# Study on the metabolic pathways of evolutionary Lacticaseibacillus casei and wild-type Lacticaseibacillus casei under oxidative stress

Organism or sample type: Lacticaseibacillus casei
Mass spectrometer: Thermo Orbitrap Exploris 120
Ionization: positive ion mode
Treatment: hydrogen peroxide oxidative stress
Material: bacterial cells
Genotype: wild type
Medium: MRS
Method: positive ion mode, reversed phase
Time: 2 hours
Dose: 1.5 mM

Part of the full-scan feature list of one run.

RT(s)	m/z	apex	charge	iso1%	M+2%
235	441.2230	2.8e6	-	-	-
235	624.7132	2.8e6	3	128	-
235	218.2113	2.6e6	-	-	-
235	628.8843	2.1e6	-	-	-
235	465.2854	2.0e6	-	-	-
235	811.4952	1.3e7	2	73	-
235	630.3897	6.7e6	3	84	-
235	547.0082	6.5e6	3	82	-
235	691.4110	5.6e6	2	70	-
235	628.0375	4.3e6	1	30	-
235	619.0380	4.0e6	-	-	-
235	535.6572	3.8e6	3	101	-
235	550.6672	2.7e6	-	-	-
235	633.7135	2.7e6	3	76	-
235	825.9585	2.2e6	2	52	-
235	813.9724	2.2e6	2	111	-
235	643.4080	2.2e6	2	68	-
235	518.3337	2.1e6	-	-	-
236	833.5090	7.5e6	2	78	-
236	816.4829	4.3e6	2	79	-
236	645.0642	3.7e6	3	114	-
236	824.9949	2.7e6	2	121	-
236	628.7062	2.6e6	-	-	-
236	556.0081	2.3e6	3	88	-
236	548.6600	2.1e6	-	-	-
236	544.6570	7.8e6	3	86	-
236	708.4383	7.3e6	2	71	-
236	336.2099	7.0e6	2	39	-
236	561.6836	6.0e6	3	91	-
236	699.9159	4.1e6	2	46	-
236	642.7132	2.9e6	3	98	-
236	612.3553	2.4e6	2	45	-
236	671.4135	1.0e7	-	-	-
236	730.4518	6.8e6	2	71	-
236	855.5213	5.6e6	2	85	-
236	576.3593	4.8e6	3	89	-
236	559.6670	4.7e6	3	54	-
236	713.4247	4.4e6	2	58	-
236	659.7399	3.2e6	3	92	-
236	550.3331	3.1e6	-	-	-
236	565.0084	2.7e6	3	72	-
236	838.4957	2.3e6	2	83	-
236	574.6764	2.1e6	-	-	-
236	665.4177	2.0e6	2	59	-
237	591.0346	4.1e6	3	111	-
237	574.0079	3.8e6	-	-	-
237	877.5352	3.2e6	2	72	-
237	735.4381	3.1e6	2	64	-
237	722.4344	2.1e6	-	-	-
237	673.4138	2.1e6	-	-	-
237	752.4643	6.3e6	2	67	-
237	605.7100	3.4e6	3	73	-
237	588.6833	2.7e6	3	84	-
237	899.5474	2.0e6	2	68	-
237	774.4777	4.6e6	2	90	-
237	757.4518	2.3e6	2	62	-
237	711.4122	2.0e6	2	58	-
238	796.9921	2.5e6	-	-	-
238	243.0876	2.5e6	-	-	-
238	501.7866	2.2e6	2	47	-
238	81.5206	2.5e6	-	-	-
239	818.5035	2.2e6	2	78	-
240	526.2711	2.5e6	2	63	-
241	376.1868	2.0e6	1	19	-
242	163.1329	1.3e7	1	9	-
242	107.0703	3.0e6	-	-	-
242	798.3925	2.8e6	1	48	12
242	399.6997	2.0e6	2	47	-
243	185.1148	3.4e6	1	9	-
243	100.0757	1.5e7	-	-	-
243	146.0601	2.8e6	1	11	-
244	300.1447	2.0e6	1	19	-
245	177.0546	2.1e6	1	11	-
245	90.5069	4.8e6	-	-	-
246	643.8477	3.5e6	2	73	-
246	747.3721	2.1e6	1	44	12
248	90.5069	5.0e6	-	-	-
249	102.0338	2.3e6	-	-	-
249	88.0757	5.2e6	-	-	-
249	90.5069	5.3e6	-	-	-
249	183.0780	3.3e6	1	7	-
249	227.1754	2.4e6	-	-	-
250	301.2486	2.1e6	1	18	-
251	90.5069	5.3e6	-	-	-
253	329.2550	3.5e6	1	16	-
253	118.0863	9.3e6	-	-	-
253	224.1281	3.8e6	-	-	-
255	90.5070	6.4e6	-	-	-
256	91.5047	2.6e6	-	-	-
257	112.0179	1.1e7	-	-	-
257	83.0604	3.1e6	-	-	-
258	136.0757	4.1e6	1	9	-
258	102.0338	2.6e6	-	-	-
258	309.0870	4.4e6	1	20	2
258	202.2165	2.2e6	1	12	-
259	90.5069	7.6e6	-	-	-
259	81.5206	2.4e6	-	-	-
259	102.0338	2.5e6	-	-	-
260	262.2376	6.5e6	1	15	-
260	90.5069	7.4e6	-	-	-
262	90.5069	7.9e6	-	-	-
262	269.1359	7.5e6	1	13	-
262	247.1540	3.9e6	1	13	-
262	245.0809	2.7e6	1	16	-
262	292.2119	2.0e6	-	-	-
263	83.0604	2.8e6	-	-	-
263	136.0757	7.5e6	1	8	-
263	102.0338	2.3e6	-	-	-
264	90.5069	8.5e6	-	-	-
265	102.0338	2.2e6	-	-	-
266	83.0604	3.2e6	-	-	-
267	90.5069	9.1e6	-	-	-
267	226.1801	7.5e6	1	13	-
267	244.1907	7.2e6	1	16	2
267	102.0338	2.5e6	-	-	-
268	173.1648	3.1e6	1	9	-
268	261.1484	2.0e6	1	14	-
268	295.2268	2.8e6	1	20	-
269	83.0605	2.8e6	-	-	-
270	90.5069	1.0e7	-	-	-
271	91.5046	3.7e6	-	-	-
271	90.5069	1.1e7	-	-	-
272	357.2860	6.3e6	1	19	2
272	91.5046	4.5e6	-	-	-
274	90.5069	1.1e7	-	-	-
274	318.3003	2.7e6	1	20	-
275	100.5099	2.0e6	-	-	-
275	943.5266	9.4e6	1	51	16
276	83.0604	2.9e6	-	-	-
277	111.5218	5.0e6	-	-	-
277	100.5099	2.0e6	-	-	-
277	163.0389	8.3e6	1	8	-
277	195.0651	2.8e6	1	11	-
277	90.5069	1.2e7	-	-	-
277	99.5122	5.2e6	-	-	-
277	255.0764	4.4e6	1	15	-
278	378.3214	1.5e7	-	-	-
278	91.5046	5.1e6	-	-	-
278	88.0759	3.9e6	-	-	-
278	102.0338	2.2e6	-	-	-
278	90.0550	2.1e6	-	-	-
278	100.5099	2.1e6	-	-	-
279	422.3476	6.4e6	1	24	-
279	90.0549	2.3e6	-	-	-
279	383.3017	2.2e6	1	23	-
279	232.1331	7.7e6	1	14	-
279	83.0604	3.8e6	-	-	-
279	113.0168	3.5e6	-	-	-
279	379.3248	3.2e6	1	13	-
280	406.3527	5.2e6	1	28	-
280	99.5123	4.5e6	-	-	-
280	913.5152	3.2e6	1	52	19
281	100.5099	2.1e6	-	-	-
281	101.0709	2.4e6	-	-	-
281	288.2548	6.0e6	1	18	-
281	301.2850	2.2e6	1	20	-
281	112.5198	2.0e6	-	-	-
282	91.5046	5.4e6	-	-	-
282	110.0200	2.7e6	-	-	-
282	190.1225	9.2e6	1	13	-
282	113.0170	2.7e6	-	-	-
282	272.2582	3.7e6	1	18	-
283	118.0862	7.1e6	-	-	-
283	112.5198	2.1e6	-	-	-
284	90.0549	2.2e6	-	-	-
284	91.5046	5.2e6	-	-	-
284	113.0166	4.0e6	-	-	-
284	89.5067	2.6e6	-	-	-
284	332.3157	4.7e6	1	18	-
284	83.0604	4.2e6	-	-	-
284	199.1804	2.0e6	1	18	-
285	90.5069	1.3e7	-	-	-
285	373.2737	6.0e6	1	26	-
285	409.2949	2.8e6	1	28	-
286	223.0964	5.5e6	1	15	-
286	149.0233	4.7e6	1	8	-
287	90.5069	1.4e7	-	-	-
287	238.1259	3.2e6	1	15	-
287	99.5122	5.8e6	-	-	-
287	228.1957	5.1e6	1	16	-
287	100.5099	2.7e6	-	-	-
287	186.9809	2.6e6	-	-	-
287	290.2962	1.3e7	-	-	-
287	184.9855	6.5e6	-	-	-
287	91.5046	6.3e6	-	-	-
287	288.2730	5.1e6	1	11	-
287	110.0200	2.8e6	-	-	-
287	288.2620	2.6e6	-	-	-
287	112.5198	2.4e6	-	-	-
288	113.0170	4.0e6	-	-	-
288	288.3061	3.7e6	-	-	-
288	90.0550	2.0e6	-	-	-
288	90.5068	1.4e7	-	-	-
288	332.3158	1.2e7	1	21	-
288	286.2739	3.9e6	1	21	-
289	113.0171	3.7e6	-	-	-
290	83.0604	3.2e6	-	-	-
290	385.3174	5.9e6	1	21	4
290	279.0933	2.7e6	1	23	-
291	302.2690	2.0e6	1	20	-
